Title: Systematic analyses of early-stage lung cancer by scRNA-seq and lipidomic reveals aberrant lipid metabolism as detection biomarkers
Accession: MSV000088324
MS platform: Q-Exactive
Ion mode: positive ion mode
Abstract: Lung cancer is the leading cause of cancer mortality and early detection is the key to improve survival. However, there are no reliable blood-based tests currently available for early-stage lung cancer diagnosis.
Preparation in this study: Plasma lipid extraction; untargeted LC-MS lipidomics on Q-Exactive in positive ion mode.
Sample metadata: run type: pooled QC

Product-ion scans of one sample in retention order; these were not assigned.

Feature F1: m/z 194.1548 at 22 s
strong (>30%): 194.154 135.044
medium (5-30%): 58.066 107.050 159.117
weak (<5%): 135.117 136.048 89.060 154.095 177.128 116.968 91.932 149.133 71.953

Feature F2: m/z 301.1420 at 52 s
strong (>30%): 301.142
medium (5-30%): 106.066
weak (<5%): 102.092 89.060 296.842

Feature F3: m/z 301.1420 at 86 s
strong (>30%): 301.142
medium (5-30%): 106.066
weak (<5%): 102.092 98.976 91.930 180.175 206.008 152.807 86.867 63.920

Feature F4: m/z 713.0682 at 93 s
strong (>30%): 179.041 177.044 285.047 338.051 287.045 340.048
medium (5-30%): 283.050 71.038 88.064 393.051 336.053 181.038 342.044 391.054

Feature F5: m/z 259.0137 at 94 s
strong (>30%): 98.976 198.186 74.932 116.986 76.929 133.969 134.997 115.958
medium (5-30%): 104.108 176.023 117.011 151.979 158.013 83.050

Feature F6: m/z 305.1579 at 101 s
strong (>30%): 305.158
medium (5-30%): 247.014 183.042 229.003 113.060
weak (<5%): 289.060 165.031 83.050 102.092 117.010 289.025 59.061 147.021 82.990

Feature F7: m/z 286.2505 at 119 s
strong (>30%): 59.061 73.066
medium (5-30%): 113.060
weak (<5%): 85.029 91.931 75.045 84.961 91.031 69.034 88.113 55.055 143.997 60.082 95.086

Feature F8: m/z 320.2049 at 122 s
strong (>30%): 320.205
medium (5-30%): 59.061
weak (<5%): 305.181 183.042 261.030 304.173 91.929 119.050 165.031 82.990 292.174 88.113 229.002 75.045

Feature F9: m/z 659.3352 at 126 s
strong (>30%): 141.066 113.035
medium (5-30%): 245.129 95.025 105.070
weak (<5%): 142.070 59.061 104.108 246.133 88.113 184.074 91.933 91.928

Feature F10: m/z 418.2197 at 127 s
strong (>30%): 119.086 120.089
medium (5-30%): 121.093
weak (<5%): 135.081 91.055 107.086 136.084 92.058 108.089 69.034 119.049 133.065

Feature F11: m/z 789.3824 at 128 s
strong (>30%): 437.194
medium (5-30%): 438.198 375.179 91.928
weak (<5%): 91.935 184.073 388.172 516.675 104.107 100.882

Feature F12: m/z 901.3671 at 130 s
strong (>30%): 487.163
medium (5-30%): 488.166 437.194
weak (<5%): 438.198 181.027

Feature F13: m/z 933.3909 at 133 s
strong (>30%): 519.189 517.174 518.177
medium (5-30%): 520.193 437.193 438.196
weak (<5%): 487.164 189.030 91.932 423.191 629.841 297.262 260.750 245.092

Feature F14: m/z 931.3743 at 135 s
strong (>30%): 517.174
medium (5-30%): 437.197 518.175
weak (<5%): 91.933 91.928 273.898 429.808 350.004 184.869

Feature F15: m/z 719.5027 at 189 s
strong (>30%): 59.061
medium (5-30%): 719.510 91.932
weak (<5%): 88.113 184.074 89.061 102.128 528.151 60.064 658.305 231.778 303.764 129.944

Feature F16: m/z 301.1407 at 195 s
strong (>30%): 301.143
medium (5-30%): 91.931 106.066 102.092
weak (<5%): 74.969 58.033 78.066

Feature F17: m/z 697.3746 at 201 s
strong (>30%): 59.061
medium (5-30%): 697.365 91.931
weak (<5%): 134.880 89.060 65.062 50.971

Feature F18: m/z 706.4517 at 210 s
strong (>30%): 259.170
medium (5-30%): 203.107 260.174
weak (<5%): 59.061 57.071 116.144 219.175 259.148 188.084 132.139 91.930 83.050 443.127 615.357

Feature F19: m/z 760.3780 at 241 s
strong (>30%): 103.040 315.128
medium (5-30%): 184.074 760.379 299.063 91.058 167.056 359.155
weak (<5%): 73.029 316.131 59.061 158.977 125.001 652.951

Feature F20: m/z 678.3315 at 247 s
strong (>30%): 637.306 581.244 337.024 525.181 393.087
medium (5-30%): 83.050 147.117 638.310 57.071 582.247 469.119 239.047 526.185
weak (<5%): 91.055

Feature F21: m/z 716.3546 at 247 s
strong (>30%): 103.040 315.128
medium (5-30%): 716.354 80.949 91.928 91.935
weak (<5%): 316.132 89.060 403.178 184.073 73.029 59.050 418.688 217.021

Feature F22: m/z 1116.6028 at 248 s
strong (>30%): 480.311 339.291 91.930
medium (5-30%): 462.301 659.289 340.293 481.312 651.762 308.299 1097.517 957.747 256.151 249.974 104.108

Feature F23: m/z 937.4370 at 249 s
strong (>30%): 301.141 659.289
medium (5-30%): 660.285 91.933 302.145 654.401 152.831 291.321 80.924 300.146
weak (<5%): 122.906 104.072

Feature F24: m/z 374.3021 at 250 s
strong (>30%): 374.303
medium (5-30%): 91.933
weak (<5%): 59.061 74.973 303.379 55.039

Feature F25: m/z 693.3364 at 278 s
strong (>30%): 59.061 693.333
medium (5-30%): 91.929
weak (<5%): 189.032 184.073 73.029 487.163 367.332 367.840

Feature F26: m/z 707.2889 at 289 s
strong (>30%): 707.290
medium (5-30%): 91.933 184.074 59.061
weak (<5%): 508.812 538.721 283.819 378.419

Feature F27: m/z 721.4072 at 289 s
strong (>30%): 59.061 177.091
medium (5-30%): 133.065
weak (<5%): 91.932 340.326 133.086 70.923

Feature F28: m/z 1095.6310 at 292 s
strong (>30%): 427.304 691.314
medium (5-30%): 428.308 692.318 184.074
weak (<5%): 104.108 91.933 91.928 86.097 1070.851 211.111 492.087 81.979

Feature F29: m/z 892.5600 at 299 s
strong (>30%): 219.102 259.170 163.039
medium (5-30%): 203.107 91.929 184.074 892.553 220.105 260.173
weak (<5%): 91.935 104.108 219.080 219.175 745.396

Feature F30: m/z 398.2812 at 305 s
strong (>30%): 362.303 59.061
medium (5-30%): 398.281 363.307 91.932 253.962 361.293
weak (<5%): 73.099 65.023

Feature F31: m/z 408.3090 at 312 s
strong (>30%): 81.019 250.178 94.027 221.175
medium (5-30%): 266.173 236.162 178.120 150.089 206.152 164.105 108.043 251.181 136.074 192.136

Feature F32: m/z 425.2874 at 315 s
strong (>30%): 425.288 88.113
medium (5-30%): 96.993 237.149
weak (<5%): 252.137 266.152 91.934 89.116 91.928 388.322 313.275 222.125 57.071 238.153

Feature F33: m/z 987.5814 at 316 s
strong (>30%): 913.508 914.512
medium (5-30%): 987.584 885.515 931.519 874.451 184.074 912.497 873.440 875.455 886.514 969.566 970.572 635.290

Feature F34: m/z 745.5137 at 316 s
strong (>30%): 313.205 331.216 415.237
medium (5-30%): 295.194 59.061 387.242 369.231 314.209 416.242 625.477 699.508
weak (<5%): 332.219 607.458 149.013

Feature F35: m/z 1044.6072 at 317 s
strong (>30%): 250.178 221.175 81.019 659.289 266.173 408.309
medium (5-30%): 184.074 94.027 236.162 362.304 713.514 406.293 222.182 150.089

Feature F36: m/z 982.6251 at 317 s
strong (>30%): 259.170
medium (5-30%): 203.107 260.173 219.102
weak (<5%): 163.039 184.074 188.084 555.224 219.174 611.284 499.162 204.110 175.113 389.160

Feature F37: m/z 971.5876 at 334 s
strong (>30%): 971.587
medium (5-30%): 184.074 693.397 529.277 86.097
weak (<5%): 369.203 443.242 107.957 219.176 385.201 125.001 91.934 719.415 301.180

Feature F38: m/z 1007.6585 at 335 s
strong (>30%): 184.074
medium (5-30%): 86.097 91.931 125.000 1007.662
weak (<5%): 772.464 958.017 298.974 238.030 289.869 289.113 84.909 74.077

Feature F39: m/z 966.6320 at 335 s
strong (>30%): 259.170
medium (5-30%): 203.107 260.173
weak (<5%): 188.083 184.074 637.412 91.930 204.110 539.226 175.112 219.174

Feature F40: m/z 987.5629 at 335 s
strong (>30%): 987.562
medium (5-30%): 184.074 86.097
weak (<5%): 91.929 109.842 200.906 190.014 265.891 107.975 91.935

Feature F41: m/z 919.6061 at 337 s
strong (>30%): 184.074 148.112 671.349 861.455 189.032 86.097
medium (5-30%): 245.095 401.209 91.933 862.451 701.530 83.050 301.157 91.928

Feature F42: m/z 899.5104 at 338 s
strong (>30%): 899.510 184.074
medium (5-30%): 91.931 86.097
weak (<5%): 729.423 125.000 700.549 536.771 153.085 164.920 89.978 176.896

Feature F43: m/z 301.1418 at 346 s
strong (>30%): 301.142
weak (<5%): 106.066 91.930 102.092 287.917 135.033 211.162 213.085 73.016 59.061 98.977 72.941

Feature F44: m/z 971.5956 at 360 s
strong (>30%): 184.074 897.513 898.516
medium (5-30%): 86.097 971.590 858.449 125.000 219.176 859.449 857.439 915.509 896.496 869.512
weak (<5%): 91.930

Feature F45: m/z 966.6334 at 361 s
strong (>30%): 219.102 259.169 163.039
medium (5-30%): 203.107 184.074 219.174 91.933 260.173 163.112
weak (<5%): 267.124 220.106 764.407 91.927 188.085

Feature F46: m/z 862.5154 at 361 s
strong (>30%): 184.074
medium (5-30%): 86.097 91.929 125.000 862.505
weak (<5%): 91.935 60.082 477.655 585.146 343.697 73.029 194.085

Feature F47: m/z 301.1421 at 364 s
strong (>30%): 301.142
medium (5-30%): 106.066 91.929
weak (<5%): 102.092 218.197 211.066 189.152 129.081 97.136

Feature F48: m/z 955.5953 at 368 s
strong (>30%): 184.074 955.594 91.931
medium (5-30%): 86.097 125.000 219.174
weak (<5%): 353.162 404.065 271.185 225.209 402.431 465.695

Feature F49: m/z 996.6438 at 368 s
strong (>30%): 259.170
medium (5-30%): 203.107 260.174 184.073 188.084 219.175
weak (<5%): 259.197 86.097 259.147 972.564 709.236 841.508 615.688 620.515

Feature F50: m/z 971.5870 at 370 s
strong (>30%): 184.074 971.575
medium (5-30%): 86.097 938.586 125.000 897.502
weak (<5%): 939.582 369.207 185.077 71.074 301.178 767.019 219.175 658.423

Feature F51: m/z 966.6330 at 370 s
strong (>30%): 259.170
medium (5-30%): 203.107 260.172 219.175
weak (<5%): 91.931 188.084 219.102 184.074 163.112 163.039 217.160 841.515 161.096

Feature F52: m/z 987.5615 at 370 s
strong (>30%): 184.073 987.564 91.932 954.552
medium (5-30%): 125.000 86.097 955.558 91.926 791.719 464.988 129.838 349.172 107.101 192.867

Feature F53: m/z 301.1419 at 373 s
strong (>30%): 301.142
weak (<5%): 91.930 102.092 150.147 198.126 106.066 54.062

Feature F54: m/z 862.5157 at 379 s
strong (>30%): 184.074
medium (5-30%): 86.097 862.514 125.000
weak (<5%): 91.929 185.077 60.082 71.074 91.935

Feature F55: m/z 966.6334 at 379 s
strong (>30%): 259.169
medium (5-30%): 203.107 91.930 184.074 260.173 219.175
weak (<5%): 86.097 259.197 219.102 520.119 228.135 163.039 799.234 666.044

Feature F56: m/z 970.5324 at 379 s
strong (>30%): 184.074
medium (5-30%): 86.097 970.534 125.000 185.077
weak (<5%): 938.566 98.985 391.852 71.074 104.108 933.184 126.959 339.125 91.929

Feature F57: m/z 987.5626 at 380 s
strong (>30%): 184.074 987.563
medium (5-30%): 86.097 125.000 954.550 91.931 174.895 766.995 623.040 601.619 235.773
weak (<5%): 367.033 648.894 839.780

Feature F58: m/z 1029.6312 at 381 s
strong (>30%): 897.515 898.515 184.074 91.931
medium (5-30%): 869.515 734.436 899.522 86.097 954.596 219.175 870.513 955.573 125.000 268.932

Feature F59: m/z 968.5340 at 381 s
strong (>30%): 184.074
medium (5-30%): 86.097 91.931 259.170 125.000 968.536 260.173
weak (<5%): 185.078 203.107 376.743 71.074 398.753 873.027 734.141

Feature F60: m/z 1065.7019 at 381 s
strong (>30%): 184.073 933.583
medium (5-30%): 934.583 86.097 125.001 91.932 355.949 436.111 212.910 388.183 160.208
weak (<5%): 80.947 79.046

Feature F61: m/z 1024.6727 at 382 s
strong (>30%): 259.169 184.074
medium (5-30%): 219.102 203.108 86.097 163.112 219.175 260.173 163.039
weak (<5%): 820.471 764.405 486.226 125.001 542.288

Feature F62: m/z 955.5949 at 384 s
strong (>30%): 955.593 184.074
medium (5-30%): 91.932 219.174 369.204 86.097 677.408
weak (<5%): 301.181 125.001 259.169 473.253 443.244 703.413 913.279

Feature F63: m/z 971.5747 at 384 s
strong (>30%): 184.074 971.569
medium (5-30%): 86.097 125.000 897.512 91.928 91.934
weak (<5%): 104.108 185.078 869.529 184.050 938.591 219.176 107.953

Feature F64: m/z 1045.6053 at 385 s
strong (>30%): 184.074 750.408 86.097
medium (5-30%): 782.398 125.001 1045.592 719.394 913.482 914.469 91.933 954.574 790.010
weak (<5%): 598.055 72.909

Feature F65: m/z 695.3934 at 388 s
strong (>30%): 59.061 695.394
weak (<5%): 638.891 445.414 346.394 91.928 88.113 412.979 245.186

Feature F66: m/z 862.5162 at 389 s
strong (>30%): 184.074
medium (5-30%): 86.097 862.518 125.000 91.931
weak (<5%): 88.113 60.082 222.275 181.157

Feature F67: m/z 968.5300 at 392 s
strong (>30%): 184.074
medium (5-30%): 259.170 86.097 968.531 125.000 260.173
weak (<5%): 185.077 203.107 219.103 91.932 88.113 932.515 98.985 163.040

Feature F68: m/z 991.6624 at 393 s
strong (>30%): 184.074 86.097
medium (5-30%): 699.516 125.000 91.933 700.517 146.982 185.077
weak (<5%): 954.540 71.074 259.169 91.927 735.494 955.506

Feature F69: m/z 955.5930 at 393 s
strong (>30%): 955.593 184.074
medium (5-30%): 86.097 219.174 125.000 369.204 677.403
weak (<5%): 301.178 443.240 185.077 259.170 473.255 631.398 678.411

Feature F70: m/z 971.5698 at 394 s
strong (>30%): 184.074 971.566
medium (5-30%): 86.097 125.000 185.078
weak (<5%): 897.509 898.514 104.107 87.100 71.073 939.593 219.175 98.984 107.954

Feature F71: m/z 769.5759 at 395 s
strong (>30%): 769.576
medium (5-30%): 329.243 429.276 463.323
weak (<5%): 184.074 503.315 91.929 330.247 430.284 343.259 464.323 163.016 462.327 289.199

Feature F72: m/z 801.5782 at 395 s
strong (>30%): 341.237 443.268
medium (5-30%): 359.247 323.226 342.240 415.274 397.262 444.273
weak (<5%): 663.525 184.075 755.571 360.251 324.229 364.255

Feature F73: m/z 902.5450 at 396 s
strong (>30%): 184.074
medium (5-30%): 86.097 125.000 902.552
weak (<5%): 185.077 104.108 91.930

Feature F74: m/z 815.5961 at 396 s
strong (>30%): 341.237 457.284 359.247
medium (5-30%): 323.226 342.240 184.074 458.289 397.262 415.275
weak (<5%): 360.251 631.492 131.002 149.012 632.492

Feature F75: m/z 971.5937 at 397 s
strong (>30%): 184.074 971.580
medium (5-30%): 86.097 897.512 125.000 898.524 938.579 185.078
weak (<5%): 219.175 869.514 369.205 98.985 915.515 896.510

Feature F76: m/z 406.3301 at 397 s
strong (>30%): 365.324 406.330
medium (5-30%): 366.328 99.063 360.324
weak (<5%): 81.053 364.324 91.932 361.328

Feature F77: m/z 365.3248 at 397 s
strong (>30%): 365.324
medium (5-30%): 99.064
weak (<5%): 91.932 291.286 323.121 63.042 270.712 62.983 81.053 62.937

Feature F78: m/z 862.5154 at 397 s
strong (>30%): 184.074
medium (5-30%): 86.097 862.515 125.000
weak (<5%): 60.082 341.238 185.077 71.074 91.931

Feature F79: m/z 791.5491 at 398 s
strong (>30%): 341.237 359.247
medium (5-30%): 323.226 415.274 342.240 755.572 433.240 397.263 663.523 681.536 184.074
weak (<5%): 360.250 756.576 791.549

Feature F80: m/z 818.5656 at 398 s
strong (>30%): 341.237 460.259 359.247
medium (5-30%): 323.225 342.241 461.261 360.250 459.293 458.286 343.243 397.265
weak (<5%): 193.998 324.230 149.012

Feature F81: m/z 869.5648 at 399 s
strong (>30%): 341.237 511.256
medium (5-30%): 359.247 397.263 323.226 342.241 512.260 184.074 415.272
weak (<5%): 360.250 324.229 398.266 869.562 364.253

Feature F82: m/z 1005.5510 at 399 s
strong (>30%): 969.571 970.575
medium (5-30%): 184.074 86.097
weak (<5%): 527.263 733.392 91.928 647.559 91.934 125.000 970.388 259.170 782.024 341.237

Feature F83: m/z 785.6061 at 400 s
strong (>30%): 161.030 399.296 427.295 361.281
medium (5-30%): 184.074 133.035 343.271 665.560 400.300 739.598 428.295 162.031 86.097 91.933

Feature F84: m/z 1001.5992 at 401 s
strong (>30%): 643.294
medium (5-30%): 644.297 259.170 184.074
weak (<5%): 203.107 260.173 381.298 86.097 125.000 927.526 684.320 91.931

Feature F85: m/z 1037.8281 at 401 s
strong (>30%): 341.237 679.520 339.221 359.247
medium (5-30%): 321.210 323.226 680.523 184.074 342.240 340.223 91.932 86.097
weak (<5%): 397.264 755.570

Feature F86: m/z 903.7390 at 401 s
strong (>30%): 184.074
medium (5-30%): 86.097 125.000 341.237
weak (<5%): 91.932 820.630 185.077 699.694 399.412 160.900 380.713 457.922 315.075 261.064

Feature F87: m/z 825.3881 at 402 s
strong (>30%): 825.386 83.050 184.074 241.063
medium (5-30%): 329.243 91.933 189.032 341.237 782.177 135.082 119.050 488.917 86.097 241.195

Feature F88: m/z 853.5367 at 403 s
strong (>30%): 495.232 341.237 184.074 246.980
medium (5-30%): 228.969 496.233 359.247 323.227 149.013
weak (<5%): 131.002 86.097 853.541 217.159 342.240

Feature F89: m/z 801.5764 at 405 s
strong (>30%): 341.237 443.269 359.247
medium (5-30%): 323.226 342.240 415.274 397.263 444.271
weak (<5%): 755.571 663.523 681.535 324.229 360.251 149.012

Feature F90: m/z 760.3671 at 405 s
strong (>30%): 140.069
medium (5-30%): 184.074 140.104 74.097
weak (<5%): 86.097 141.072 185.077 125.000 219.174 643.295 299.064

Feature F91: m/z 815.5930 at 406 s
strong (>30%): 341.237 457.284
medium (5-30%): 359.247 323.225 184.074 342.241 397.264 458.286 194.154
weak (<5%): 415.273 86.097 91.928 755.565 663.521
